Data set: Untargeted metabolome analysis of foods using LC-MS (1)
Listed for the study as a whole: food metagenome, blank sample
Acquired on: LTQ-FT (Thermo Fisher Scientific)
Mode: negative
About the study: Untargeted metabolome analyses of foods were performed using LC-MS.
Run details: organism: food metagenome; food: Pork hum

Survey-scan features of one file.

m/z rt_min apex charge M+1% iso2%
435.243 102.43 1.9e4 1 19 -
343.268 102.43 1.2e4 1 24 -
707.532 102.47 3.5e4 1 33 -
661.545 102.47 1.5e4 1 30 -
523.365 102.51 6.9e4 1 27 6
797.127 102.51 1.4e4 1 59 70
343.286 102.55 2.2e4 1 26 -
463.284 102.55 1.5e4 - - -
351.254 102.59 2.8e4 1 19 -
717.472 102.59 2.4e4 1 42 25
429.245 102.59 1.2e4 - - -
397.255 102.63 3.1e4 - - -
719.488 102.63 2.3e4 1 40 23
997.577 102.63 2.1e4 1 55 15
987.549 102.68 2.2e4 1 57 27
561.252 102.68 2.1e4 1 39 -
613.388 102.72 2.7e4 1 34 31
710.494 102.76 6.6e4 - - -
715.457 102.80 3.7e4 1 42 31
397.255 102.80 3.3e4 1 21 31
425.285 102.80 2.9e4 1 21 -
711.507 102.84 3.2e4 1 36 8
407.266 102.88 2.5e4 - - -
784.450 102.93 1.8e4 1 39 -
773.499 102.97 3.0e4 1 46 23
297.244 103.14 5.0e4 1 18 -
555.391 103.22 1.6e4 1 34 -
575.321 103.22 1.4e4 1 20 -
635.417 103.26 1.4e4 1 44 -
407.266 103.35 4.3e4 1 21 -
598.470 103.35 1.9e4 1 36 -
677.551 103.39 3.8e4 1 37 34
707.475 103.43 5.9e4 1 39 -
573.324 103.43 3.4e4 - - -
543.391 103.47 1.7e4 1 33 -
681.451 103.64 5.0e4 1 31 24
402.302 103.64 1.7e4 1 18 -
691.480 103.69 2.1e4 1 40 -
635.417 103.69 2.0e4 1 39 -
625.388 103.69 1.8e4 1 34 29
